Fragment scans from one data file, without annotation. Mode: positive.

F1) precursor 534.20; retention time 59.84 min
strong (>30%): 534.200
